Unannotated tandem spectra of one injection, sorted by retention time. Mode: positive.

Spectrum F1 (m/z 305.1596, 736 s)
305.157 999
109.097 102
195.136 100
205.193 100
289.253 100
207.176 90
109.118 87
181.114 82
209.149 82
211.073 74
265.103 74
271.236 71
165.165 66
173.142 66
265.216 63
149.099 58
136.082 56
147.123 55

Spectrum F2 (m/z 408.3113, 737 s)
221.176 999
250.178 817
266.171 440
178.121 244
264.268 232
236.161 200
406.291 170
363.302 167
151.093 148
206.151 144
164.107 141
130.970 105
250.224 100
122.055 88
179.125 85
248.164 84
294.170 81
235.173 80

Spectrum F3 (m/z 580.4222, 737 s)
580.419 999
282.276 546
564.536 217
300.292 186
283.279 151
565.533 102
168.101 75
313.208 75
439.377 72
303.073 65
326.292 58
327.300 57
567.567 57
548.355 55
541.442 54
534.849 53
578.256 53
256.263 51

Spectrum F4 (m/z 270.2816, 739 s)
270.278 999
105.065 151
173.130 108
207.096 96
157.104 83
241.221 76
131.088 73
147.118 73
135.118 71
146.111 71
217.197 71
251.125 71
202.163 70
251.233 68
265.129 65
119.086 62
134.102 62
159.111 60

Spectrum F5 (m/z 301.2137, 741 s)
301.211 999
258.252 505
257.251 153
276.260 145
243.154 126
253.256 112
165.157 109
184.210 109
240.156 99
259.283 97
103.075 92
212.153 90
123.120 88
283.261 88
259.249 87
146.130 83
141.166 82
109.099 80

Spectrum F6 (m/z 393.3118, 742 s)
393.306 999
142.998 148
228.050 142
172.114 134
363.281 132
293.116 128
349.230 128
349.728 126
115.090 120
173.079 118
350.275 118
196.116 116
149.024 110
152.985 110
187.024 110
349.191 110
140.985 108
372.204 106

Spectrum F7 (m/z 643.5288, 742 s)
301.212 999
365.303 756
387.285 316
366.306 263
640.577 225
640.499 213
173.075 211
156.150 188
365.348 164
132.987 161
277.152 150
351.192 150
641.426 143
290.142 141
301.904 136
265.165 134
271.240 134
329.204 134

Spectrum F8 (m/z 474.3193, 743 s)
474.315 999
250.176 115
440.225 94
217.955 91
174.112 87
472.337 85
326.300 84
107.050 76
123.065 75
141.159 75
195.131 75
206.152 73
213.169 71
129.983 68
351.222 68
134.998 67
172.117 67
409.340 65

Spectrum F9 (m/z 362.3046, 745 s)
362.306 999
321.786 843
322.282 739
133.101 593
144.085 572
231.062 572
138.098 531
278.180 531
303.212 500
150.127 468
226.951 458
265.246 448
248.920 437
285.947 437
296.972 437
360.289 416
250.083 406
336.294 406

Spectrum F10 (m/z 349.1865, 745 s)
349.183 999
306.273 178
311.232 148
193.029 120
309.216 120
244.055 111
306.249 111
171.100 107
264.261 107
307.263 105
294.723 104
347.261 98
346.924 92
167.998 89
327.221 89
347.313 89
149.026 87
265.123 72

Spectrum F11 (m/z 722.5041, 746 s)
722.498 999
184.072 867
720.581 189
720.650 146
561.501 142
315.219 136
164.008 126
479.348 122
720.524 120
189.934 119
469.754 119
120.970 117
296.297 117
477.107 117
409.291 115
654.860 115
528.042 113
176.989 111

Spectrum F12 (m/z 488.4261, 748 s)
488.423 999
212.145 184
226.167 168
360.276 154
377.243 148
149.136 109
166.981 109
240.008 109
290.187 104
427.124 104
215.163 102
307.288 102
177.161 101
426.142 101
217.122 97
486.406 97
375.383 95
91.050 94

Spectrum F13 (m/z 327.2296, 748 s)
327.226 999
284.293 295
286.308 163
248.252 151
121.103 134
97.107 112
150.144 91
223.202 90
266.255 84
284.258 84
196.172 83
199.981 83
285.281 83
158.159 80
285.295 80
136.119 77
201.162 77
310.309 75

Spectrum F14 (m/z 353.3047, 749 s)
353.304 999
311.231 105
331.298 75
314.287 59
351.298 57
134.998 52
313.304 52
166.062 51
273.092 47
332.299 42
224.014 41
351.190 41
125.000 40
259.117 39
336.305 39
342.737 39
293.130 39
315.191 38

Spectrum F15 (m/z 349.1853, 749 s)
349.183 999
309.217 184
271.250 120
212.156 106
324.297 106
132.088 104
272.250 104
314.890 104
299.030 102
339.220 101
347.301 99
311.232 97
202.157 94
322.225 92
203.092 90
335.295 88
306.245 83
347.261 81

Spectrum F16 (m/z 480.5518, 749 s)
480.549 999
439.134 698
441.130 631
116.051 249
478.332 237
285.026 215
172.121 186
461.347 167
242.977 141
442.370 141
256.293 134
423.333 134
96.095 131
395.222 131
438.298 131
438.523 131
442.134 131
204.092 129

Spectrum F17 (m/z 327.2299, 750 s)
327.226 999
266.256 260
171.134 144
286.310 137
284.269 119
164.161 103
248.241 101
199.211 92
159.116 88
204.083 88
144.140 83
154.135 81
152.150 77
247.241 76
109.101 75
149.133 73
265.259 73
181.160 72

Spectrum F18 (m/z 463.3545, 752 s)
463.348 999
461.350 181
327.225 133
310.309 120
389.211 94
407.345 90
223.005 83
196.191 82
424.172 78
433.270 72
135.002 70
178.012 68
311.316 67
355.186 67
460.386 67
162.014 65
357.235 63
383.180 63

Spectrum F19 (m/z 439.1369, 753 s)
172.116 999
399.191 797
400.197 318
310.309 246
116.054 237
173.116 206
437.395 157
205.188 140
147.082 138
436.379 138
437.301 130
311.938 124
382.055 116
439.131 114
401.188 109
244.123 105
111.026 103
395.319 101

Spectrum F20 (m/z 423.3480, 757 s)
423.346 999
150.132 138
405.263 132
159.119 128
216.017 124
383.251 120
349.295 114
175.148 112
264.273 112
343.212 112
353.304 112
227.254 110
281.019 110
199.000 108
218.917 108
221.060 104
266.180 104
322.211 104

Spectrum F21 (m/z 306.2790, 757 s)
306.279 999
228.065 263
265.213 228
304.300 194
135.113 186
205.091 182
184.888 174

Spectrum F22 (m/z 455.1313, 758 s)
415.188 999
417.190 291
172.119 278
416.187 272
116.053 192
352.096 188
453.526 181
133.101 162
453.430 152
247.202 139
452.514 137
128.142 135
395.164 133
163.151 131
363.304 129
224.050 126
372.392 122
212.156 118

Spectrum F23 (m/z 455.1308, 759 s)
415.188 999
455.125 363
172.116 289
452.520 278
416.187 271
395.154 189
116.053 170
437.348 170
200.235 140
413.291 140
396.164 136
453.520 136
265.275 127
324.261 127
148.937 119
420.332 110
453.332 110
156.135 104

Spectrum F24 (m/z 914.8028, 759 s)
522.596 999
523.599 591
524.601 139
415.183 115
172.116 72
417.187 64
447.356 60
422.956 51
910.684 50
457.141 49
522.677 49
353.248 48
424.902 48
257.287 47
496.346 46
445.863 44
524.134 43
204.088 40

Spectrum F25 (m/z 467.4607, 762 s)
467.456 999
311.293 162
201.194 152
135.005 138
183.188 135
157.168 118
465.333 98
154.160 94
425.331 93
243.281 82
465.422 75
194.184 73
312.303 72
428.178 72
464.429 71
453.315 70
96.080 65
451.334 62

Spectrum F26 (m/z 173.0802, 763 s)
173.079 999
126.967 133
135.104 109
144.078 98

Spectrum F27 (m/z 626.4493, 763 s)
626.444 999
623.036 261
184.206 179
624.032 158
315.233 150
150.131 121
156.172 113
194.992 110
173.074 108
271.981 105
444.310 103
216.919 100
200.198 97
353.243 97
171.027 95
184.080 95
458.035 95
477.329 95

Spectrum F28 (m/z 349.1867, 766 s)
184.071 999
349.183 839
264.266 550
125.000 162
343.278 155
168.998 94
98.983 87
138.091 87
343.791 85
90.978 80
239.235 73
256.260 72
347.166 66
167.990 63
236.935 62
347.287 61
262.246 56
306.161 52

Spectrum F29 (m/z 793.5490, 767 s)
725.549 999
542.486 823
184.075 705
666.479 493
793.546 436
726.558 385
146.982 367
667.482 287
543.498 285
544.492 274
204.089 235
789.609 178
503.496 160
205.085 144
227.176 144
165.173 137
186.078 135
226.104 135

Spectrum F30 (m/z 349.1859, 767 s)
349.184 999
184.074 941
264.270 359
125.000 205
343.284 103
347.161 80
265.274 76
98.984 75
256.267 67
184.104 66
221.225 66
151.099 63
158.963 62
239.227 62
222.220 61
261.229 59
192.054 55
232.037 55

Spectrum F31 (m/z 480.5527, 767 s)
480.548 999
439.134 160
478.333 147
434.307 124
200.189 115
264.138 115
167.990 113
278.229 110
464.519 110
311.312 108
460.431 100
217.127 98
477.324 95
347.264 93
310.880 85
264.267 84
283.264 84
437.206 84

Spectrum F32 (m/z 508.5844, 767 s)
508.582 999
506.457 142
284.294 131
170.138 124
371.923 122
199.177 120
271.318 120
358.792 120
371.267 120
506.554 109
158.958 107
284.341 107
467.195 107
285.214 105
371.897 94
373.907 94
197.937 91
286.041 89

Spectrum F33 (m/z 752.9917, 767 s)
752.991 999
749.521 301
368.317 242
725.549 242
726.568 236
720.377 231
709.505 228
354.324 207
441.260 207
714.939 207
343.890 204
750.889 180
164.006 177
666.466 168
217.124 163
333.289 163
585.192 163
712.403 163

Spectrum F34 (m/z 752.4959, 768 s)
184.075 999
725.556 990
270.932 882
748.484 728
709.486 679
549.404 650
257.262 601
336.290 601
164.016 592
185.079 592
330.932 592
573.843 582
592.577 572
749.450 572
120.967 553
531.894 553
353.924 543
464.287 543

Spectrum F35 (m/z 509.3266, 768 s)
509.321 999
299.278 241
398.735 190
506.464 185
156.143 173
176.992 173
474.250 168
240.184 165
479.283 159
507.450 157
507.557 151
429.373 148
417.818 146
507.334 140
197.101 137
465.203 137
294.095 134
493.300 131

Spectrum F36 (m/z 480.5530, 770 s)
480.549 999
478.339 343
441.138 220
477.340 203
133.101 155
172.113 145
200.207 143
248.079 140
351.189 135
285.083 131
215.088 126
229.194 126
442.304 126
201.044 121
342.851 121
242.284 119
460.321 116
334.319 114

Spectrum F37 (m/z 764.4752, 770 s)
184.072 999
730.472 463
730.983 392
731.488 310
762.501 275
270.971 240
725.565 230
185.077 212
762.596 193
413.263 190
761.585 176
731.956 169
406.333 162
582.870 160
410.851 150
726.572 148
577.506 143
719.422 141

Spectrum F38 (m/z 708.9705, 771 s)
708.962 999
184.072 587
705.584 242
185.078 174
356.356 124
706.584 97
704.557 71
186.079 69
707.356 63
644.003 57
564.550 52
127.008 43
565.535 43
265.962 42
566.553 40
217.105 40
225.162 40
253.135 37

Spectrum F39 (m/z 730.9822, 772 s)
378.334 999
184.072 516
378.297 511
730.974 442
727.563 269
544.498 252
379.335 202
589.554 202
728.528 168
590.556 150
728.580 127
542.482 125
668.495 113
172.972 109
494.357 106
283.261 102
433.764 98
583.821 98

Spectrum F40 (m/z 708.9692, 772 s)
184.073 999
708.967 802
185.074 644
705.576 628
706.579 258
186.076 226
150.127 203
565.559 193
430.921 131
325.247 121
202.990 119
302.935 117
688.444 115
356.353 113
550.076 113
703.903 113
133.083 111
164.008 111

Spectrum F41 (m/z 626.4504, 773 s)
626.443 999
623.027 370
173.080 170
624.515 160
624.028 154
427.239 139
250.914 118
623.379 117
467.398 114
541.011 112
313.275 109
340.122 109
270.980 104
602.432 98
184.204 94
624.405 94
164.983 90
326.249 90

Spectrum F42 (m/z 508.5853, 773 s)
506.478 999
172.117 720
380.272 720
216.122 674
506.184 651
184.077 627
287.234 627
492.548 616
465.798 604
161.131 581
173.121 581
467.152 569
348.817 558
477.372 558
506.569 558
313.215 546
268.291 523
465.326 511

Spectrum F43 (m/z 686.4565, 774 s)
686.446 999
228.232 155
184.069 54
549.491 51
683.966 44
647.483 35
665.819 34
150.126 33
229.251 33
226.950 31
350.081 31
684.439 30
547.461 30
528.370 29
312.327 27
495.330 27
505.346 27
643.420 27

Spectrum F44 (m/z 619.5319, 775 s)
619.527 999
540.011 985
477.994 505
393.966 402
558.010 358
455.986 323
329.950 316
309.951 271
289.943 262
228.910 243
331.956 225
351.960 222
291.940 211
478.998 204
413.975 201
616.451 201
269.934 187
311.949 185

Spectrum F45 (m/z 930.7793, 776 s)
522.604 999
523.610 245
524.611 166
725.570 130
667.497 105
726.584 101
793.550 89
793.622 84
362.847 79
643.426 77
200.952 76
172.121 75
517.090 72
523.701 71
150.129 70
370.346 68
712.362 68
315.012 67

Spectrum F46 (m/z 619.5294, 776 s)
619.537 999
540.015 760
393.981 517
331.959 505
415.982 491
476.002 405
477.997 363
413.987 311
455.995 304
617.514 304
558.019 269
287.956 257
290.935 246
323.260 194
245.938 185
124.082 180
254.938 171
617.456 171

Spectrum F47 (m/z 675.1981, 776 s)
642.434 999
642.936 644
672.432 440
643.438 319
535.471 204
673.458 195
319.276 185
270.982 173
640.864 165
226.949 156
256.268 156
672.933 153
672.296 151
537.347 143
659.999 143
672.477 143
337.220 141
471.103 141

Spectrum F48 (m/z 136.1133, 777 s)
136.117 999
121.093 528
120.082 181
134.098 129
95.085 54
107.077 49
122.095 49
106.068 42
94.066 32
96.094 32
134.076 30
104.052 28
110.082 23
91.058 23
118.066 22
124.077 20
119.074 20
103.054 18

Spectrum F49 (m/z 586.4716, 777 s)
284.302 999
285.304 432
584.527 152
301.132 107
333.183 95
363.880 92
524.318 84
243.969 83
219.094 80
128.063 79
287.240 79
240.279 77
371.260 77
256.271 76
584.474 76
450.895 75
150.127 73
422.224 73

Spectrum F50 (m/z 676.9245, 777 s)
642.442 999
642.941 486
643.439 236
535.490 193
150.133 185
472.917 160
653.951 154
123.148 119
674.448 115
421.970 112
244.983 110
643.942 110
228.237 106
265.104 105
200.964 103
440.171 103
674.686 103
474.942 101

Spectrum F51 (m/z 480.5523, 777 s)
478.352 999
282.288 327
478.195 264
255.997 256
240.271 245
226.223 234
441.142 226
371.263 208
439.155 208
244.239 204
307.206 204
321.267 189
404.298 189
438.240 186
477.332 186
419.240 178
256.313 174
345.908 174

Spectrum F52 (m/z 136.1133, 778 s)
136.114 999
121.091 438
120.083 218
134.098 181
122.095 87
106.068 57
122.114 52
119.075 37
107.075 35
118.992 34
117.059 32
93.073 31
108.078 30
96.079 28
120.962 23

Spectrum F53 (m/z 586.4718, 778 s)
284.298 999
586.474 862
285.303 242
150.133 73
584.518 61
583.522 52
422.176 50
583.296 43
243.940 42
136.086 41
105.074 38
336.258 38
341.158 36
264.265 36
103.097 35
169.155 35
172.119 35
352.245 35

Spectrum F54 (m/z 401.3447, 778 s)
401.346 999
175.113 255
136.086 250
184.076 204
252.259 148
359.001 148
145.104 137
125.003 133
371.756 133
383.352 133
213.157 131
208.232 129
372.734 129
387.365 126
142.080 124
139.128 122
202.162 122
321.208 120

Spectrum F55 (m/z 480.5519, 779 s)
480.553 999
282.278 305
226.217 260
478.343 259
439.145 154
310.329 152
218.119 148
189.873 146
200.964 140
286.988 138
300.290 132
256.303 122
167.998 113
442.141 113
415.330 111
256.254 109
279.147 109
254.288 105

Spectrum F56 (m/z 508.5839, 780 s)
508.579 999
506.229 211
506.474 133
442.876 120
161.065 114
342.199 105
173.123 97
246.242 95
465.352 95
97.101 92
405.323 92
254.295 91
342.269 91
309.279 89
330.787 89
156.135 86
381.340 86
303.122 84

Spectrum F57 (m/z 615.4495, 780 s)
615.443 999
613.461 363
612.548 318
312.320 315
206.008 271
565.388 195
323.258 193
613.644 190
150.131 173
321.232 173
356.072 173
486.125 173
613.428 173
215.176 165
288.196 162
414.287 162
613.345 162
548.425 159

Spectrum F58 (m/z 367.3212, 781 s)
367.317 999
365.135 48
173.084 34
320.139 32
327.229 32
365.272 32
135.116 28
140.996 27
147.116 26
109.103 26
255.201 26
168.869 25
161.133 24
96.924 22
226.182 20
253.880 20
189.008 19
268.291 18

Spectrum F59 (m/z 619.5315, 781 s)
619.527 999
540.009 167
206.007 117
617.318 91
323.255 78
394.965 65
393.972 64
558.014 63
617.414 61
475.997 60
617.506 56
455.994 55
321.235 55
415.976 53
616.552 51
329.961 50
477.979 50
604.609 48

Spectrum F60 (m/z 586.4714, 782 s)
284.294 999
586.467 887
285.296 225
584.873 70
150.133 67
286.289 54
584.493 49
367.092 36
237.106 36
135.106 31
140.143 31
554.369 29
584.529 28
102.092 28
116.050 28
584.415 28
470.431 28
584.367 28

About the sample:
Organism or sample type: Veillonella oral taxon 158
Mass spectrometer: maXis
Material: biofilm extract
Title: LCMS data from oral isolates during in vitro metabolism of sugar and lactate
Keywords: oral bacteria
MassIVE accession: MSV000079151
